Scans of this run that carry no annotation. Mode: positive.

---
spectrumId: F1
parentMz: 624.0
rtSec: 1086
mzs: [332.0, 394.0, 416.0, 456.0, 476.0, 478.0, 540.0, 558.0, 622.0]
intensities: [2, 3, 2, 2, 3, 5, 12, 4, 100]

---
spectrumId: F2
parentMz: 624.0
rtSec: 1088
mzs: [332.0, 394.0, 416.0, 456.0, 476.0, 478.0, 540.0, 558.0, 622.0, 624.0]
intensities: [3, 3, 2, 3, 4, 6, 15, 5, 100, 3]

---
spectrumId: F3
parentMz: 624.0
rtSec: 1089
mzs: [394.0, 414.0, 416.0, 456.0, 476.0, 478.0, 540.0, 558.0, 622.0, 624.0]
intensities: [4, 2, 2, 3, 3, 5, 13, 5, 100, 3]

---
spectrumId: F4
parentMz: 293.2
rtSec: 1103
mzs: [116.0, 118.0, 134.0, 175.2, 187.1, 230.0, 230.9, 259.9, 271.0, 277.1]
intensities: [69, 100, 22, 14, 13, 23, 15, 13, 13, 15]

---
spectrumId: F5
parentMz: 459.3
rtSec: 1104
mzs: [129.1, 147.0, 221.0, 254.0, 303.4, 314.2, 322.2, 428.0, 457.4, 459.3]
intensities: [10, 12, 11, 12, 10, 12, 11, 11, 17, 100]

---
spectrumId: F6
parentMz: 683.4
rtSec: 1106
mzs: [133.1, 146.1, 166.6, 233.2, 233.6, 240.7, 317.1, 387.3, 477.3, 683.4]
intensities: [25, 9, 9, 9, 9, 10, 10, 10, 13, 100]

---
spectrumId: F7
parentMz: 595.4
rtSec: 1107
mzs: [102.1, 117.1, 135.5, 155.2, 197.1, 273.2, 294.2, 591.9, 591.9, 595.4]
intensities: [13, 9, 9, 8, 9, 8, 8, 14, 10, 100]

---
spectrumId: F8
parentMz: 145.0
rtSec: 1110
mzs: [74.7, 75.8, 104.0, 106.0, 122.0, 123.0, 124.0, 132.0, 133.0, 134.0]
intensities: [6, 8, 47, 29, 100, 10, 43, 63, 11, 28]

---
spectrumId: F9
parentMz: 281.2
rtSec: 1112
mzs: [121.1, 138.1, 149.0, 149.1, 150.0, 190.9, 191.9, 199.9, 207.9, 225.9]
intensities: [12, 11, 100, 13, 32, 13, 10, 13, 18, 18]

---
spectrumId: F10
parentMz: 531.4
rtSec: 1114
mzs: [102.9, 219.2, 233.1, 314.0, 365.2, 371.2, 528.3, 528.8, 529.4, 531.4]
intensities: [6, 5, 5, 6, 5, 5, 19, 9, 8, 100]

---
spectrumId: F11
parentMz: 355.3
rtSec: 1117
mzs: [100.8, 116.0, 149.1, 198.9, 210.9, 238.2, 253.0, 290.8, 303.3, 355.3]
intensities: [10, 12, 9, 8, 9, 10, 9, 11, 15, 100]

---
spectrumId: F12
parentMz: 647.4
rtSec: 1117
mzs: [117.1, 175.1, 177.1, 199.1, 233.2, 257.2, 579.3, 644.5, 645.5, 647.4]
intensities: [7, 7, 9, 8, 6, 8, 8, 11, 18, 100]

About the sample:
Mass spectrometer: maXis
Method: aqueous extract, maXis
Run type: blank
Data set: Human dataset
